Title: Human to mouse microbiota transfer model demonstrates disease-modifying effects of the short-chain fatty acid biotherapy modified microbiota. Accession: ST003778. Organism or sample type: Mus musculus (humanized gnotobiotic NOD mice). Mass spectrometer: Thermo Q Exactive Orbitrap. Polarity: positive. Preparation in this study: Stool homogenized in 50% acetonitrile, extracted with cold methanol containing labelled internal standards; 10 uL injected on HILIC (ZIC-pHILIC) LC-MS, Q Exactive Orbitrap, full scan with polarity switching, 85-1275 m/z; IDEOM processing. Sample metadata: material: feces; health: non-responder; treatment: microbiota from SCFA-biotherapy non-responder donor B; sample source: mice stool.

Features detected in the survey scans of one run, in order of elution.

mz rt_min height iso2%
325.1383 11.04 2.4e6 -
179.1071 11.04 1.4e6 -
458.2282 11.04 1.1e6 -
265.1051 11.05 2.9e6 -
92.1103 11.05 1.3e6 -
376.1939 11.05 1.2e6 -
196.0612 11.07 2.9e6 -
259.1129 11.07 1.4e6 -
418.2299 11.09 1.4e6 -
438.1966 11.09 1.4e6 -
318.1670 11.09 1.2e6 -
174.1241 11.10 2.8e6 -
332.1506 11.10 2.7e6 -
282.1078 11.10 2.1e6 -
255.0974 11.10 1.4e6 -
387.1869 11.10 1.2e6 -
374.1580 11.12 4.3e6 -
236.0671 11.12 3.2e6 -
278.0891 11.12 3.0e6 -
178.1079 11.12 2.5e6 -
397.1611 11.12 1.4e6 -
183.0746 11.13 5.5e6 -
118.0773 11.13 2.8e6 -
285.1445 11.13 1.6e6 -
292.1658 11.13 1.1e6 -
289.0919 11.15 5.5e6 -
118.1008 11.15 3.7e6 -
252.0868 11.15 3.5e6 -
178.0719 11.15 2.3e6 -
118.0710 11.15 2.3e6 -
162.0957 11.15 2.3e6 -
203.1395 11.15 2.1e6 -
334.0922 11.15 1.6e6 -
119.0835 11.15 1.4e6 -
238.0819 11.15 1.1e6 -
452.1769 11.16 1.8e6 -
180.1161 11.16 1.1e6 -
214.0827 11.18 5.1e6 -
359.1442 11.18 1.9e6 -
187.0718 11.18 1.9e6 -
